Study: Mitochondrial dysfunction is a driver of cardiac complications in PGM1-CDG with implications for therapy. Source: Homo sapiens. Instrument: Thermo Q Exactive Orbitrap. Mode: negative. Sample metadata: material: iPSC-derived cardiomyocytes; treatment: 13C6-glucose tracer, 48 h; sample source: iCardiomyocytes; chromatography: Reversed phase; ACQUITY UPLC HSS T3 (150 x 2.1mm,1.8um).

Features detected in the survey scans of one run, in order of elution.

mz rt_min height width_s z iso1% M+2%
132.923 11.76 4.3e6 67 - - -
195.044 11.76 2.2e6 15 - - -
156.067 11.76 1.6e6 49 - - -
212.075 11.78 7.4e6 10 - - -
100.934 11.79 7.2e6 16 - - -
124.991 11.80 7.7e6 15 1 2 5
96.960 11.80 1.3e6 15 - - -
184.061 11.86 6.2e5 38 - - -
155.002 11.88 8.5e6 2 - - -
155.002 11.93 8.3e6 2 - - -
211.022 11.95 4.8e5 51 - - -
130.944 11.98 1.1e7 2 - - -
154.947 11.99 5.0e5 197 - - -
130.944 12.00 1.3e7 2 - - -
200.166 12.00 1.5e6 101 - - -
183.027 12.01 3.0e6 60 - - -
300.106 12.03 8.1e5 17 1 13 -
212.075 12.04 8.1e6 15 - - -
233.103 12.04 5.3e5 67 - - -
103.040 12.07 1.0e7 9 - - -
119.035 12.08 5.1e6 10 - - -
116.921 12.14 3.8e6 7 - - -
155.002 12.15 8.1e6 9 - - -
100.934 12.15 6.6e6 3 - - -
87.009 12.16 1.5e7 3 - - -
87.009 12.20 1.6e7 2 - - -
130.944 12.20 1.4e7 10 - - -
103.040 12.20 9.1e6 6 - - -
116.921 12.20 3.7e6 13 - - -
117.056 12.20 3.4e6 158 - - -
145.051 12.21 1.5e6 60 - - -
130.944 12.23 1.3e7 5 - - -
171.066 12.23 1.2e6 100 - - -
227.041 12.23 7.7e5 124 - - -
100.934 12.24 6.7e6 9 - - -
346.055 12.26 1.2e6 15 - - -
351.072 12.26 1.1e6 14 1 17 -
130.944 12.33 1.4e7 16 - - -
100.934 12.33 6.8e6 5 - - -
188.093 12.33 1.2e6 49 1 8 -
101.934 12.34 8.6e5 251 - - -
87.009 12.37 1.4e7 2 - - -
103.040 12.37 8.2e6 42 - - -
99.045 12.37 3.9e6 32 1 6 -
102.028 12.37 1.7e6 56 1 13 -
187.061 12.37 5.4e5 123 - - -
100.934 12.41 6.9e6 8 - - -
116.921 12.41 3.6e6 3 - - -
141.056 12.43 8.9e5 2 - - -
147.066 12.46 2.6e6 62 - - -
141.056 12.46 9.0e5 3 - - -
119.035 12.47 5.6e6 35 - - -
116.921 12.47 3.5e6 34 - - -
202.072 12.47 6.9e5 39 - - -
147.030 12.47 4.9e5 4 - - -
212.075 12.51 1.0e7 32 - - -
155.002 12.51 7.6e6 5 - - -
172.098 12.51 3.8e6 120 - - -
100.934 12.55 6.0e6 8 - - -
204.981 12.56 7.3e5 15 - - -
155.002 12.57 7.3e6 3 - - -
178.051 12.59 2.6e6 15 - - -
180.058 12.60 1.0e6 13 1 8 -
130.944 12.61 1.3e7 12 1 2 -
218.140 12.61 1.1e7 204 - - -
173.046 12.61 1.0e6 17 - - -
212.075 12.64 1.0e7 5 - - -
100.934 12.66 5.8e6 5 - - -
141.056 12.66 1.0e6 12 - - -
157.901 12.68 5.4e5 13 - - -
212.075 12.69 9.6e6 2 - - -
119.035 12.71 5.6e6 12 - - -
114.092 12.71 3.5e6 60 1 6 -
219.143 12.71 1.2e6 190 - - -
113.024 12.71 6.4e5 51 - - -
155.002 12.72 7.7e6 15 - - -
181.051 12.72 1.0e6 16 - - -
189.077 12.72 6.5e5 59 - - -
130.944 12.74 1.1e7 2 - - -
130.944 12.77 1.2e7 6 - - -
157.051 12.84 5.1e5 61 - - -
246.171 12.86 5.9e5 75 - - -
158.893 12.88 4.8e5 3 - - -
130.944 12.90 1.1e7 3 - - -
155.002 12.91 7.7e6 64 - - -
158.893 12.91 4.9e5 2 - - -
212.075 12.92 1.1e7 14 - - -
119.035 12.93 5.1e6 6 - - -
89.049 12.95 7.0e5 47 - - -
176.039 12.97 6.0e5 16 - - -
117.019 12.99 5.6e6 20 - - -
169.048 12.99 3.7e6 54 - - -
144.067 13.00 1.2e6 59 - - -
242.140 13.02 6.2e5 93 - - -
158.082 13.06 2.3e6 29 1 9 -
117.019 13.09 9.5e6 6 - - -
119.035 13.09 5.2e6 12 - - -
159.066 13.09 6.7e5 87 - - -
158.119 13.10 5.0e6 58 - - -
116.921 13.10 3.2e6 58 - - -
103.004 13.10 1.9e6 22 - - -
141.056 13.10 1.2e6 47 - - -
119.026 13.10 8.7e5 3 - - -
212.075 13.12 1.2e7 14 - - -
172.098 13.12 3.9e6 43 - - -
186.077 13.13 5.5e5 150 - - -
87.044 13.14 1.2e6 9 - - -
87.009 13.16 8.7e6 23 - - -
132.924 13.16 3.7e6 20 - - -
94.981 13.16 3.1e6 216 - - -
108.996 13.16 1.4e6 128 - - -
112.986 13.21 1.2e7 9 - - -
169.017 13.21 1.5e6 213 - - -
181.010 13.21 5.3e5 79 - - -
158.893 13.21 4.6e5 10 - - -
112.986 13.24 1.2e7 8 - - -
119.035 13.25 4.8e6 13 - - -
127.040 13.25 1.1e6 79 - - -
119.026 13.29 8.9e6 14 - - -
120.029 13.29 5.0e6 15 - - -
121.033 13.29 2.8e6 13 - - -
261.072 13.29 8.5e5 20 - - -
186.974 13.30 7.4e5 167 - - -
150.056 13.31 1.1e6 267 1 11 -
243.081 13.31 1.0e6 10 1 12 -
199.022 13.31 5.6e5 24 - - -
133.014 13.35 9.1e6 11 - - -
130.944 13.40 1.1e7 5 - - -
247.057 13.40 9.6e5 17 1 15 16
154.087 13.41 4.0e6 67 - - -
130.944 13.47 1.1e7 5 - - -
115.040 13.47 8.0e6 16 - - -
244.155 13.48 4.6e5 115 - - -
147.030 13.50 8.0e6 10 - - -
115.004 13.50 1.1e6 11 - - -
196.013 13.52 5.7e5 15 - - -
112.986 13.53 1.3e7 5 - - -
210.028 13.57 2.2e6 13 1 5 21
141.056 13.57 1.3e6 6 1 9 -
212.911 13.57 9.8e5 19 - - -
258.207 13.57 6.9e5 30 1 19 -
232.010 13.57 6.4e5 16 - - -
115.040 13.59 1.4e7 8 - - -
147.030 13.59 1.4e7 6 - - -
115.004 13.60 2.3e6 6 - - -
274.166 13.60 7.7e5 75 - - -
145.087 13.62 2.9e6 24 1 8 -
236.023 13.62 7.0e5 13 - - -
99.006 13.62 6.7e5 150 - - -
190.054 13.62 6.6e5 14 - - -
136.024 13.65 5.1e6 3 - - -
228.197 13.66 5.4e5 30 - - -
116.929 13.70 1.6e7 5 - - -
137.028 13.70 6.7e6 3 - - -
71.014 13.71 4.8e5 8 - - -
133.011 13.75 8.2e5 6 - - -
131.035 13.76 4.8e6 17 - - -
229.033 13.77 4.8e5 23 - - -
143.071 13.78 1.7e6 91 1 9 -
176.047 13.81 2.0e6 2 - - -
133.012 13.81 1.2e6 5 - - -
115.004 13.82 1.5e7 12 1 14 28
212.075 13.82 1.3e7 40 - - -
215.017 13.82 1.5e6 18 1 16 28
119.017 13.82 1.2e6 13 - - -
129.019 13.83 6.8e6 16 - - -
118.014 13.83 2.9e6 13 - - -
71.014 13.83 6.7e5 7 - - -
236.999 13.83 4.9e5 16 - - -
178.054 13.85 2.9e6 3 - - -
163.052 13.85 1.6e6 13 1 9 -
165.059 13.85 8.3e5 11 - - -
593.050 13.85 5.0e5 21 - - -
176.047 13.86 1.3e7 3 - - -
177.051 13.86 5.3e6 3 - - -
161.046 13.87 2.8e6 31 - - -
179.058 13.87 2.1e6 3 - - -
151.043 13.87 6.9e5 11 - - -
71.014 13.87 6.6e5 5 - - -
149.037 13.88 1.6e6 13 - - -
133.012 13.88 1.5e6 9 - - -
212.075 13.89 1.2e7 5 - - -
150.040 13.89 6.1e5 13 - - -
232.939 13.90 2.0e6 17 1 13 -
180.061 13.90 1.6e6 3 - - -
178.054 13.91 1.5e7 3 - - -
129.019 13.92 7.5e6 16 1 6 -
119.035 13.92 5.1e6 32 - - -
163.025 13.93 9.2e5 28 - - -
71.014 13.94 6.4e5 3 - - -
141.017 13.95 1.5e7 12 - - -
202.108 13.96 3.1e6 8 - - -
273.966 13.96 3.0e6 3 - - -
174.037 13.96 1.2e6 6 - - -
174.036 13.96 6.4e5 7 - - -
145.014 13.97 3.4e6 9 - - -
275.972 13.98 1.7e6 5 - - -
175.042 13.98 1.0e6 3 - - -
119.035 13.99 5.1e6 6 - - -
188.056 13.99 2.1e6 5 - - -
176.043 13.99 7.8e5 5 - - -
177.049 14.00 1.3e6 5 - - -
576.085 14.01 3.3e6 20 1 34 -
174.044 14.01 1.1e6 11 - - -
196.023 14.01 7.8e5 15 1 20 -
132.058 14.02 5.2e6 6 - - -
174.037 14.02 2.3e6 5 - - -
156.030 14.02 1.0e6 16 - - -
276.976 14.02 9.7e5 14 - - -
246.955 14.02 6.3e5 19 - - -
274.966 14.02 4.9e5 14 - - -
259.054 14.02 4.6e5 15 - - -
570.065 14.03 1.7e6 20 - - -
277.979 14.03 8.2e5 6 - - -
71.014 14.03 5.5e5 46 - - -
117.030 14.03 5.3e5 12 - - -
571.068 14.04 7.1e6 18 1 15 10
273.966 14.04 5.8e6 12 1 16 3
114.020 14.04 2.7e6 15 1 13 26
565.048 14.04 2.1e6 20 1 20 7
578.092 14.04 1.2e6 19 1 43 -
134.064 14.04 1.1e6 14 - - -
175.038 14.04 1.1e6 15 - - -
575.082 14.04 7.0e5 16 - - -
130.051 14.05 1.1e7 10 - - -
180.061 14.05 6.8e6 15 1 4 -
132.058 14.05 5.5e6 3 - - -
131.054 14.05 2.9e6 15 - - -
275.972 14.05 2.5e6 11 - - -
256.044 14.05 1.9e6 17 1 23 -
133.061 14.05 1.9e6 15 - - -
258.050 14.05 1.1e6 16 - - -
90.047 14.05 6.2e5 14 - - -
88.040 14.06 1.6e6 15 - - -
112.040 14.06 1.2e6 17 - - -
158.037 14.06 5.9e5 15 - - -
145.014 14.06 1.0e7 6 - - -
133.017 14.06 5.2e5 10 - - -
615.105 14.08 7.6e5 21 - - -
621.125 14.08 5.2e5 20 1 43 -
177.045 14.08 4.9e5 16 - - -
135.068 14.08 4.8e5 15 - - -
145.014 14.09 1.5e7 2 - - -
612.095 14.09 7.9e6 19 1 24 -
617.111 14.09 3.5e6 21 - - -
607.078 14.09 6.2e5 19 - - -
179.056 14.09 5.7e5 17 - - -
616.108 14.10 9.1e5 21 - - -
188.056 14.12 5.1e6 8 1 12 -
614.101 14.12 3.7e6 20 - - -
606.075 14.12 3.2e6 19 - - -
619.118 14.12 2.6e6 17 1 31 -
611.091 14.12 2.0e6 20 - - -
618.115 14.12 1.6e6 18 - - -
191.067 14.12 5.4e5 13 - - -
192.070 14.14 7.5e5 14 - - -
101.024 14.15 1.0e7 6 - - -
188.056 14.15 5.8e6 7 1 11 25
176.052 14.15 7.0e5 7 - - -
101.024 14.18 1.3e7 3 - - -
119.035 14.19 5.9e6 37 - - -
116.043 14.19 4.3e6 23 - - -
174.045 14.19 8.9e5 2 - - -
174.045 14.21 7.0e5 6 - - -
116.929 14.22 1.2e7 20 - - -
101.024 14.23 1.5e7 5 - - -
202.108 14.23 1.1e7 9 - - -
130.944 14.25 8.4e6 7 - - -
197.043 14.26 2.9e6 22 1 8 -
149.028 14.26 1.7e6 15 - - -
130.087 14.26 4.8e5 54 - - -
116.929 14.27 1.4e7 6 - - -
147.021 14.27 4.2e6 13 - - -
149.009 14.27 1.5e6 25 - - -
148.024 14.28 1.7e6 7 - - -
118.999 14.29 1.4e6 31 - - -
150.031 14.29 8.7e5 13 - - -
254.103 14.30 7.3e5 17 - - -
136.077 14.32 6.1e5 142 - - -
283.043 14.32 5.6e5 14 - - -
166.996 14.33 6.2e6 17 - - -
200.950 14.34 1.4e6 27 - - -
313.017 14.34 9.4e5 10 - - -
227.017 14.34 9.0e5 17 - - -
155.002 14.35 5.1e6 33 - - -
244.939 14.35 4.2e6 27 1 6 4
221.077 14.35 5.2e5 13 1 23 -
245.939 14.36 4.6e5 27 - - -
198.077 14.38 4.5e5 20 - - -
248.999 14.41 6.0e5 17 - - -
129.056 14.45 2.3e6 44 - - -
189.077 14.46 5.7e5 33 - - -
96.960 14.48 8.3e6 5 - - -
264.963 14.49 4.5e5 14 - - -
116.929 14.50 1.6e7 6 - - -
243.051 14.50 6.4e5 16 - - -
138.971 14.52 8.4e5 16 - - -
159.030 14.53 2.0e6 19 1 7 5
117.010 14.53 9.4e5 10 - - -
118.014 14.53 7.1e5 15 - - -
116.007 14.53 5.6e5 20 - - -
147.030 14.54 4.0e6 5 - - -
168.981 14.54 5.8e5 27 - - -
115.004 14.56 6.2e6 16 - - -
173.009 14.56 1.1e6 20 - - -
115.004 14.60 6.1e6 9 - - -
147.030 14.60 3.5e6 10 - - -
197.007 14.60 5.2e5 21 - - -
212.075 14.61 1.3e7 104 - - -
130.944 14.61 9.8e6 23 - - -
201.077 14.61 6.0e5 29 - - -
133.014 14.63 1.4e7 3 - - -
145.051 14.63 2.2e6 42 - - -
147.020 14.63 7.1e5 27 - - -
130.944 14.66 9.6e6 8 - - -
116.929 14.67 1.6e7 5 - - -
131.071 14.67 1.4e6 44 1 7 -
200.859 14.68 6.7e5 31 - - -
230.869 14.69 4.8e5 38 - - -
216.909 14.72 2.7e6 19 - - -
196.885 14.72 2.3e6 15 - - -
98.956 14.73 2.5e6 14 - - -
259.839 14.73 1.6e6 8 - - -
178.963 14.73 8.6e5 23 - - -
332.189 14.73 4.5e5 26 - - -
194.927 14.74 9.1e6 9 - - -
200.945 14.74 5.1e5 30 - - -
196.923 14.75 8.3e5 9 - - -
116.929 14.76 1.5e7 8 - - -
133.014 14.81 1.1e7 17 - - -
130.944 14.81 9.3e6 8 - - -
88.988 14.81 7.2e6 27 - - -
285.963 14.81 2.6e6 11 - - -
116.983 14.81 1.7e6 26 - - -
141.056 14.81 1.5e6 39 1 8 -
187.061 14.81 5.7e5 49 - - -
145.014 14.82 6.1e6 9 - - -
119.035 14.82 4.8e6 24 - - -
135.021 14.82 1.0e6 28 - - -
186.992 14.82 4.5e5 13 - - -
184.986 14.83 7.2e5 15 - - -
187.996 14.85 1.0e7 15 - - -
205.035 14.85 2.9e6 22 - - -
109.066 14.85 5.9e5 23 - - -
153.056 14.86 4.5e6 23 - - -
287.921 14.86 1.4e6 12 - - -
113.061 14.87 1.3e6 34 - - -
116.929 14.88 1.5e7 3 - - -
172.001 14.90 1.1e6 12 - - -
188.913 14.90 4.5e5 24 - - -
284.111 14.92 6.8e5 22 - - -
214.181 14.94 5.0e6 67 1 13 -
147.030 14.94 2.8e6 13 - - -
171.066 14.94 1.2e6 45 - - -
156.067 14.94 1.1e6 40 1 10 -
159.066 14.94 1.1e6 84 - - -
302.033 14.94 6.0e5 19 - - -
127.077 14.98 4.7e6 58 - - -
145.014 14.99 4.8e6 44 - - -
402.995 14.99 7.1e5 16 1 12 -
130.944 15.01 1.0e7 7 - - -
280.158 15.03 1.6e6 33 1 13 -
200.129 15.04 1.5e6 36 1 12 -
155.071 15.05 8.5e6 44 1 8 -
173.082 15.05 7.4e6 42 1 8 -
111.082 15.05 4.8e6 42 - - -
147.030 15.05 3.3e6 48 - - -
226.145 15.05 1.8e6 94 - - -
177.040 15.05 6.3e5 27 - - -
260.150 15.06 6.1e5 77 1 15 -
133.014 15.08 8.9e6 8 - - -
115.040 15.12 7.3e6 8 - - -
129.092 15.12 8.8e5 37 - - -
99.006 15.12 7.3e5 61 - - -
185.009 15.16 3.2e6 20 1 7 -
113.022 15.16 1.5e6 62 - - -
119.035 15.17 5.4e6 10 - - -
181.010 15.17 5.3e5 47 - - -
158.893 15.17 5.0e5 117 - - -
145.087 15.19 1.2e7 7 - - -
223.020 15.19 1.5e6 65 - - -
130.944 15.20 1.1e7 6 - - -
172.958 15.20 1.9e6 43 - - -
155.002 15.21 6.1e6 85 - - -
132.924 15.21 3.7e6 100 - - -
116.921 15.21 3.1e6 43 - - -
161.082 15.21 7.5e5 36 - - -
130.944 15.23 1.1e7 5 - - -
186.974 15.23 5.4e5 41 - - -
145.087 15.28 1.5e7 10 - - -
133.014 15.28 7.2e6 5 - - -
227.090 15.29 4.9e5 31 - - -
175.098 15.30 7.3e6 37 1 9 -
352.158 15.31 6.6e5 37 1 14 -
130.944 15.33 1.1e7 2 - - -
178.973 15.33 4.7e5 50 - - -
143.035 15.39 7.8e6 5 - - -
119.035 15.39 4.3e6 5 - - -
165.019 15.40 4.7e5 20 - - -
130.944 15.41 1.2e7 5 - - -
